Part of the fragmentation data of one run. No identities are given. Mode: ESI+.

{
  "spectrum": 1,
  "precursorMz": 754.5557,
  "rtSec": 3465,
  "peak_mz": [91.0530,93.0686,95.0843,96.0877,105.0685,107.0841,109.0995,119.0838,120.9643,121.0995,122.1026,133.0993,135.1148,145.0991,146.9796,164.0058,184.0705,266.2802,267.2836,268.2883,364.2563,365.2599,366.2615,389.2996,390.3026,391.3058,591.5248,695.4894],
  "intensity": [9,16,20,6,9,12,9,11,5,14,6,8,9,6,15,7,10,21,21,6,16,18,9,54,100,66,6,9]
}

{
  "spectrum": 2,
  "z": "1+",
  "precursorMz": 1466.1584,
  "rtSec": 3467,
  "peak_mz": [718.6494,719.7983,720.6615,721.6282,722.6198,732.7812,733.7502,734.6608,735.6642,736.7173,744.6062,745.6310,746.6239,747.6526,748.6696,758.6456,759.6516,760.6240,805.6682,903.6123,904.7097,905.7603,927.6842,928.7266,929.7084,1406.1005,1407.2183],
  "intensity": [4,11,100,97,17,1,1,11,11,3,55,74,33,10,2,10,14,6,1,6,5,1,6,9,4,7,5]
}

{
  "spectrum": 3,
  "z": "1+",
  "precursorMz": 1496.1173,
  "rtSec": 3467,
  "peak_mz": [522.5297,720.6284,721.7136,722.6791,723.7416,734.6082,735.7946,736.7284,744.6542,752.7206,753.6333,774.5997,775.6780,776.7103,777.7205,789.5810,790.7747,958.7870,959.7078,1123.8269,1124.6055,1136.3048,1137.0316,1138.1461,1241.9303,1243.0653,1437.3157,1464.3823],
  "intensity": [9,77,100,58,14,12,13,12,17,10,9,31,70,56,10,13,11,12,10,19,32,25,23,15,30,15,20,11]
}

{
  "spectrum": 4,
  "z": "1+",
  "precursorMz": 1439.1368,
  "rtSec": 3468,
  "peak_mz": [718.6507,719.6859,720.6329,721.6278,722.6360,732.6606,733.6940,734.6711,735.7370,805.7185,901.6892,902.6736,903.7643,904.7781,1380.2218,1381.2629],
  "intensity": [18,20,100,35,5,3,4,14,4,2,2,3,8,2,3,2]
}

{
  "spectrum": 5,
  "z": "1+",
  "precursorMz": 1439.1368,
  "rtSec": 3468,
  "peak_mz": [718.6193,719.6201,720.6376,721.6276,732.6554,733.7228,734.6265,735.6207,803.6466,901.7036,902.6865,903.7206,904.8104,1379.1653,1380.2562],
  "intensity": [60,33,100,50,14,7,10,5,1,9,5,5,2,3,4]
}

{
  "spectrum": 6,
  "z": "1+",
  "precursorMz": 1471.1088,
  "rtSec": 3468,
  "peak_mz": [496.5943,603.8565,719.0334,719.6825,720.7142,721.7962,722.6477,723.7822,724.6088,728.8768,737.6301,740.6453,746.5116,748.9236,749.7026,750.8210,751.7833,754.8555,771.2147,796.7258,843.8507,933.9512,935.0796,1111.7855,1112.8595,1125.5156,1440.2686,1453.8911],
  "intensity": [22,18,14,18,66,98,63,80,41,15,14,22,19,36,81,22,30,16,15,14,15,25,26,100,67,25,17,25]
}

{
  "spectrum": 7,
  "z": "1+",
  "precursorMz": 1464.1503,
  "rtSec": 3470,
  "peak_mz": [504.3706,718.6216,719.6901,720.6486,721.3745,732.6960,733.6516,734.6267,744.6199,745.6587,746.6516,758.6439,759.6765,760.8341,805.7793,829.7734,901.6973,902.7611,903.7393,927.7100,928.7256,1404.2269,1405.2131],
  "intensity": [1,24,23,100,3,4,3,12,84,26,10,13,3,2,1,1,1,2,5,10,1,3,5]
}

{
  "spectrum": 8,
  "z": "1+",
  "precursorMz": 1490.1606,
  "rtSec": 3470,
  "peak_mz": [504.4164,718.7397,719.6663,720.6617,734.7889,744.6865,745.6626,746.6603,758.6485,759.6829,760.7337,769.8397,770.6642,771.7117,784.7551,927.7198,928.7085,929.7806,953.7764,1430.1787,1431.2340],
  "intensity": [1,2,2,12,1,100,93,48,15,15,6,1,13,4,2,8,7,3,2,5,4]
}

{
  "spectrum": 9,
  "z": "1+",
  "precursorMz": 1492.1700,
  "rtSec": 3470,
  "peak_mz": [718.6472,720.6876,721.6577,722.6539,734.6623,735.7753,744.6628,745.6990,746.6788,747.6621,748.6635,758.6766,759.6855,760.7003,761.6997,770.6501,771.6914,772.7776,774.6870,784.6926,785.7715,927.6840,928.7756,929.7125,930.7329,954.7642,1432.1553,1433.2118],
  "intensity": [10,20,23,6,3,3,43,65,100,75,22,9,11,14,10,17,21,7,11,4,4,5,6,7,6,3,7,4]
}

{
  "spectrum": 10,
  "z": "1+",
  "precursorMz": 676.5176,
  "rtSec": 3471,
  "peak_mz": [95.0843,97.0999,103.0739,109.0997,111.1151,123.1152,137.1302,239.2332,257.2437,266.2802,284.2902,285.2380,294.3109,313.2690,364.2558,392.2864],
  "intensity": [12,5,2,9,2,5,2,4,12,25,2,8,2,100,13,1]
}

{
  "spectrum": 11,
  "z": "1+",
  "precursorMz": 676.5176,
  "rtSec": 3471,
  "peak_mz": [280.7651,364.4171,372.3000,578.3317,579.4890,601.6932,620.4504,623.6675,633.2719,648.6395],
  "intensity": [74,37,34,50,100,45,65,52,66,76]
}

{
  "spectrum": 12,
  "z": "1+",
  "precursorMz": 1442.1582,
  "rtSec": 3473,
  "peak_mz": [720.6377,721.6289,722.6026,723.6281,734.6587,735.6464,736.6210,805.7832,806.7383,903.6887,904.7155,905.7251,1382.1761,1383.0763],
  "intensity": [100,100,27,2,14,16,5,1,2,8,10,3,6,3]
}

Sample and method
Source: Homo sapiens
MS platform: LTQ Orbitrap Velos
Study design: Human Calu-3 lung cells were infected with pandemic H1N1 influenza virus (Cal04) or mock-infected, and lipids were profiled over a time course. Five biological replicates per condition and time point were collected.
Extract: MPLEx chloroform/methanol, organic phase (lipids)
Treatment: pandemic H1N1 influenza virus (Cal04)
Time: 12 h
Material: cultured lung cells, lipid extract
Method: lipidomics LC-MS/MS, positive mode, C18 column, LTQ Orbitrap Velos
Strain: Calu-3
Dataset: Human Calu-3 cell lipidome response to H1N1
